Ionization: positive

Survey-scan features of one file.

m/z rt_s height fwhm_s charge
279.093 151 5.6e4 1 -
364.186 151 5.9e4 2 -
407.220 151 5.1e4 3 1
765.373 152 1.8e6 2 2
523.234 152 7.4e5 2 3
392.677 152 5.5e5 2 2
392.928 152 4.2e5 2 1
784.345 152 2.1e5 2 2
517.908 152 1.7e5 2 3
488.284 152 8.3e4 2 -
402.164 152 8.0e4 2 2
765.651 152 7.7e4 1 2
490.211 152 7.0e4 2 3
617.325 152 6.9e4 2 1
402.415 152 6.0e4 2 -
388.684 152 5.7e4 2 2
388.935 152 5.7e4 2 2
803.314 152 5.6e4 2 2
530.557 152 5.1e4 2 3
795.329 152 5.1e4 2 2
393.430 152 5.0e4 2 -
510.587 152 5.3e6 2 3
776.355 152 1.5e5 2 2
535.883 152 1.1e5 2 3
396.872 152 6.1e5 2 3
594.805 152 1.7e5 2 2
409.519 152 5.5e4 2 3
349.184 153 6.5e4 2 1
481.224 154 2.0e5 2 2
519.250 154 1.3e5 2 2
547.760 154 6.6e5 2 2
378.158 154 1.6e5 2 3
566.733 154 7.4e4 2 2
491.754 155 6.1e4 2 2
443.259 155 7.3e4 2 2
583.278 155 4.1e5 2 2
401.837 155 1.0e5 2 3
456.233 156 7.5e4 2 2
710.080 156 6.1e4 2 -
709.937 156 6.0e4 2 -
652.805 156 2.1e5 2 2
316.212 157 2.5e5 2 1
605.332 157 6.9e4 2 2
383.899 157 1.6e5 2 3
575.339 157 9.2e4 2 2
483.938 158 5.9e4 2 3
725.400 158 5.8e4 2 2
363.207 158 5.0e4 2 2
562.615 159 7.9e4 2 3
350.118 160 4.7e5 2 1
687.319 161 1.4e5 2 2
543.616 161 1.0e6 2 3
417.449 161 1.8e5 2 2
417.701 161 1.6e5 2 -
814.918 161 1.5e5 2 2
556.265 161 1.1e5 2 3
537.612 161 6.4e4 2 3
672.350 161 5.1e4 2 2
446.236 161 9.2e4 2 2
541.286 162 2.5e5 2 2
394.878 164 1.1e5 2 3
622.797 164 7.2e4 2 2
447.569 165 5.1e4 2 3
365.866 165 8.4e4 2 3
548.292 165 5.6e4 2 2
397.227 166 2.7e5 2 2
248.223 167 1.1e5 2 1
501.284 168 1.5e5 2 2
578.307 169 5.1e4 2 3
498.943 170 6.7e4 2 3
393.204 172 3.5e6 2 2
393.456 172 3.2e6 2 1
523.937 172 1.9e6 2 3
785.394 172 3.5e5 2 2
393.955 172 3.4e5 2 -
402.690 172 2.3e5 2 2
474.911 172 2.1e5 2 3
402.941 172 2.0e5 2 -
536.583 172 1.8e5 2 3
804.366 172 6.1e4 2 2
469.750 172 5.2e4 2 -
520.803 173 2.7e5 2 2
393.809 173 7.1e4 2 -
448.214 177 7.6e5 2 3
671.813 177 1.9e5 2 2
460.860 177 8.1e4 2 3
345.900 177 5.6e4 2 2
529.403 178 1.9e6 2 1
265.206 178 5.4e5 2 2
529.633 178 7.6e4 2 1
441.185 179 4.3e5 2 1
459.232 179 3.4e5 2 1
463.165 179 1.7e5 2 1
611.970 179 1.3e5 2 3
377.185 179 9.4e4 2 1
459.982 179 6.7e4 2 -
459.482 179 3.5e5 2 1
459.728 179 1.7e5 3 -
664.667 180 8.3e4 2 3
432.226 180 5.8e4 2 2
432.477 180 5.4e4 2 -
214.918 181 1.1e6 1 -
84.959 181 9.6e5 1 -
344.877 181 2.0e5 2 -
232.928 181 1.1e5 1 -
298.043 181 6.3e4 1 -
553.951 182 7.3e4 2 3
481.234 185 2.4e5 2 3
721.348 185 6.7e4 2 2
590.821 186 6.5e4 2 2
940.512 187 1.5e5 2 1
470.761 187 2.4e6 2 2
326.826 187 2.0e5 2 3
489.734 187 1.8e5 2 2
680.362 187 1.3e5 2 1
470.983 187 1.2e5 2 2
481.750 187 5.0e4 2 2
713.687 189 1.9e5 2 3
182.191 190 3.5e5 2 1
423.171 194 9.0e4 3 1
645.598 195 6.8e4 2 -
288.197 197 2.3e5 2 1
762.709 200 7.4e4 2 3
536.284 201 2.2e5 2 2
425.190 204 4.0e6 3 1
447.171 204 5.2e5 3 1
425.396 204 3.6e5 2 1
871.349 204 3.0e5 2 1
425.561 204 1.3e5 2 1
425.667 204 9.0e4 2 -
411.193 204 6.2e4 2 1
426.672 204 5.6e4 2 -
411.172 207 2.0e5 2 1
434.254 208 6.3e4 2 1
214.918 211 9.6e5 1 -
84.959 211 9.0e5 1 -
186.922 211 1.9e5 2 -
344.876 211 1.7e5 3 -
232.928 211 9.0e4 1 -
425.185 211 6.3e4 1 1
279.094 211 5.4e4 2 -
218.212 213 1.4e5 2 1
171.151 213 1.1e5 2 -
551.786 213 1.7e5 2 2
171.148 213 9.0e4 3 1
712.048 213 6.7e4 2 3
233.077 217 1.1e5 2 1
646.576 218 2.9e5 2 1
646.826 218 2.2e5 2 1
646.327 218 1.7e5 2 1
647.076 218 1.1e5 2 -
861.429 218 6.7e4 2 3
258.186 222 2.6e6 2 1
258.475 222 5.5e4 2 -
213.128 224 9.6e4 3 -
171.081 224 6.7e4 3 1
215.143 224 5.9e4 3 1
621.265 224 5.5e4 2 1
273.207 224 1.8e6 2 1
272.368 224 4.9e5 2 -
579.370 224 2.0e5 2 1
272.500 224 2.0e5 2 -
273.504 224 7.4e4 2 -
606.389 224 7.3e4 2 1
914.093 226 5.8e4 2 -
445.234 227 2.2e5 2 1
761.913 227 6.0e4 3 -
317.132 240 7.9e4 8 1
214.918 241 1.1e6 1 -
84.959 241 9.9e5 1 -
344.876 241 1.9e5 2 -
232.928 241 1.0e5 2 -
279.093 241 5.2e4 2 1
330.151 246 2.9e6 3 1
605.270 246 4.0e5 2 1
330.480 246 7.1e4 2 -
246.241 256 1.7e5 2 1
435.167 256 1.7e5 4 1
187.127 256 2.4e5 2 1
429.241 257 3.7e6 3 -
430.242 257 1.9e6 2 1
429.449 257 3.3e5 2 1
451.221 257 2.4e5 2 1
207.092 257 2.0e5 2 1
429.614 257 1.2e5 2 -
401.234 257 9.6e4 2 1
429.720 257 8.5e4 2 -
430.620 257 6.8e4 2 -
430.726 257 5.6e4 2 -
261.110 259 5.2e4 2 1
199.181 261 5.1e4 2 1
252.633 262 7.6e4 2 2
412.285 263 1.8e5 2 1
430.294 263 1.2e5 2 1
504.264 263 5.6e4 2 1
261.110 264 1.3e5 3 1
214.918 271 1.0e6 1 -
84.959 271 9.1e5 1 -
232.928 271 9.6e4 1 -
158.154 279 1.2e5 3 1
225.195 283 6.0e4 2 -
309.131 291 5.7e4 3 1
274.273 293 4.6e5 2 1
414.299 294 3.0e5 3 1
196.169 295 1.1e5 340 -
290.267 297 1.0e5 3 1
214.918 301 1.1e6 1 -
84.959 301 8.7e5 1 -
186.922 301 2.1e5 3 -
344.876 301 1.9e5 2 -
232.927 301 9.9e4 1 -
279.093 301 5.4e4 1 -
414.299 301 1.5e5 3 1
200.238 303 1.2e5 2 1
242.285 306 2.4e5 2 1
491.228 306 1.3e5 3 1
215.158 306 1.0e5 3 1
125.986 310 1.8e5 119 1
280.263 319 5.1e4 3 1
387.322 319 5.6e4 2 1
459.246 327 5.3e5 3 1
475.221 327 1.2e5 3 1
413.337 328 7.9e4 3 1
214.918 331 9.7e5 1 1
84.959 331 8.3e5 1 -
232.928 331 9.0e4 1 -
354.284 337 9.7e4 3 1
359.240 337 8.1e4 3 1
337.105 337 3.4e5 3 1
468.310 337 4.9e5 3 1
253.633 337 7.6e4 3 2
104.108 337 7.2e4 5 1
518.323 340 9.6e4 3 1
282.281 342 5.5e5 3 1
300.288 342 5.1e4 3 1
289.143 344 1.6e5 3 1
266.641 348 2.1e5 9 2
494.549 348 5.5e4 9 -
372.311 348 5.2e4 3 1
494.322 348 1.2e6 9 1
255.193 349 6.8e4 3 -
299.218 350 2.4e5 3 1
302.305 351 6.6e4 3 1
279.647 354 1.3e5 3 2
516.307 354 1.2e5 3 1
520.341 354 7.3e5 3 1
542.320 354 1.1e5 3 1
482.326 357 7.0e5 3 1
260.641 357 1.0e5 3 2
504.305 358 6.3e4 4 1
568.341 359 1.5e5 3 1
478.294 360 4.9e5 3 1
214.918 361 9.7e5 1 -
84.959 361 9.1e5 1 -
232.927 361 9.5e4 2 -
279.093 361 5.0e4 1 -
271.656 361 1.0e5 4 -
520.344 361 4.7e6 3 1
542.324 361 2.1e6 3 1
279.650 361 1.4e6 3 2
520.572 361 4.4e5 3 1
539.315 361 3.5e5 3 2
520.753 361 1.9e5 3 1
604.293 361 1.8e5 4 1
520.869 361 1.2e5 3 -
558.294 361 1.1e5 2 1
521.869 361 8.3e4 3 -
542.558 361 7.8e4 3 1
483.248 361 6.6e4 3 1
321.624 361 5.5e4 4 2
104.108 363 1.6e5 15 -
436.282 363 8.6e4 4 1
424.342 366 1.1e5 2 1
508.340 368 1.5e5 4 1
454.295 369 1.5e5 3 1
313.275 369 1.3e5 3 1
462.298 370 1.2e5 3 1
496.344 370 5.2e6 4 1
518.322 370 2.0e6 4 1
267.648 370 1.1e6 3 2
496.567 370 5.1e5 3 1
515.312 370 3.6e5 3 2
184.074 370 1.8e5 3 1
496.744 370 1.7e5 3 1
534.296 370 1.3e5 3 1
496.854 370 1.2e5 3 -
518.554 370 7.7e4 4 1
497.858 370 7.7e4 3 -
478.326 370 7.5e4 3 1
240.102 370 6.7e4 3 -
309.624 370 6.1e4 5 2
336.220 370 5.1e4 3 1
762.976 370 5.0e4 2 2
991.665 370 5.0e4 2 1
580.292 370 2.2e5 4 1
240.099 370 6.7e4 4 -
268.656 370 5.6e4 4 2
269.210 375 2.3e5 2 1
292.657 375 6.9e4 3 2
313.236 375 2.8e5 2 1
546.354 376 4.7e5 3 1
568.337 376 1.4e5 2 1
752.512 376 5.6e4 3 1
476.274 376 2.2e5 2 1
246.626 376 2.0e5 2 -
708.487 376 1.1e5 2 1
492.240 376 1.1e5 2 1
449.198 376 9.5e4 2 1
454.293 376 2.7e6 2 1
436.282 376 2.4e5 2 1
454.509 376 1.3e5 2 1
366.336 376 8.9e4 2 1
494.290 377 3.6e5 2 2
664.462 377 9.8e4 3 1
313.275 377 1.4e5 2 1
987.567 377 1.3e5 2 1
497.349 377 7.2e6 5 -
496.567 378 4.3e6 4 1
991.673 378 6.6e6 3 1
498.114 378 1.8e5 4 -
534.295 378 1.5e5 7 -
515.316 378 2.7e6 4 2
496.854 378 1.2e6 4 1
478.330 378 1.2e6 3 1
497.749 378 5.5e5 4 -
991.989 378 5.0e5 3 1
992.237 378 2.0e5 3 1
992.116 378 1.8e5 3 -
496.973 378 1.8e5 4 -
992.395 378 1.5e5 3 1
599.689 378 8.2e4 3 1
502.104 378 6.6e4 4 -
518.322 379 3.2e6 7 1
498.347 379 2.2e6 4 1
762.981 379 1.4e6 3 2
497.959 379 5.9e5 4 -
507.326 379 2.8e5 4 2
459.249 379 2.1e5 4 1
754.988 379 1.3e5 3 2
184.074 379 1.2e5 5 1
518.555 379 1.2e5 7 -
515.545 379 1.0e5 4 -
500.676 379 9.6e4 3 -
763.258 379 6.8e4 3 2
500.853 379 6.6e4 4 -
478.554 379 5.0e4 3 1
599.439 379 2.1e6 4 1
524.300 379 7.7e4 4 2
526.300 380 5.2e4 6 2
267.648 380 2.0e6 6 2
620.435 380 9.5e4 8 -
775.990 380 9.4e4 3 2
268.656 380 9.1e4 6 2
520.328 380 6.6e4 6 -
280.174 380 5.2e4 6 -
775.984 381 8.9e4 3 2
526.305 381 5.6e4 5 2
522.355 381 2.1e6 3 1
580.292 381 2.2e5 7 -
576.409 381 1.8e5 5 1
528.321 381 1.4e5 3 2
276.650 381 8.1e4 8 2
496.347 381 9.0e6 3 -
400.342 381 4.7e5 3 1
522.589 381 7.4e4 3 -
532.385 381 2.3e5 4 1
537.337 381 6.5e4 4 1
488.357 382 1.8e5 4 1
493.315 382 1.2e5 4 -
449.287 383 1.2e5 4 1
444.333 383 9.6e4 4 1
405.261 383 1.1e5 3 1
361.235 383 5.8e4 3 1
125.986 384 7.5e4 4 1
502.291 386 3.1e5 3 1
475.214 386 1.6e5 3 -
480.311 386 3.5e6 3 1
426.359 386 3.8e5 3 1
462.298 386 2.8e5 3 1
339.290 386 2.3e5 4 1
259.631 386 1.8e5 2 2
480.531 386 1.7e5 3 1
480.705 386 6.4e4 3 -
520.309 386 2.5e5 3 2
560.311 386 9.7e4 11 1
606.307 387 1.0e5 10 1
280.657 387 1.2e6 5 2
440.310 387 3.0e5 5 1
478.279 387 6.4e4 3 2
541.329 388 6.0e5 3 2
802.001 388 8.3e4 3 2
485.264 388 6.7e4 11 1
544.337 388 2.4e6 11 1
522.589 388 1.8e6 3 1
522.883 388 5.2e5 3 -
504.344 388 3.7e5 4 1
523.885 388 3.4e5 3 -
625.456 388 3.3e5 3 1
523.777 388 2.7e5 3 -
524.026 388 2.4e5 3 -
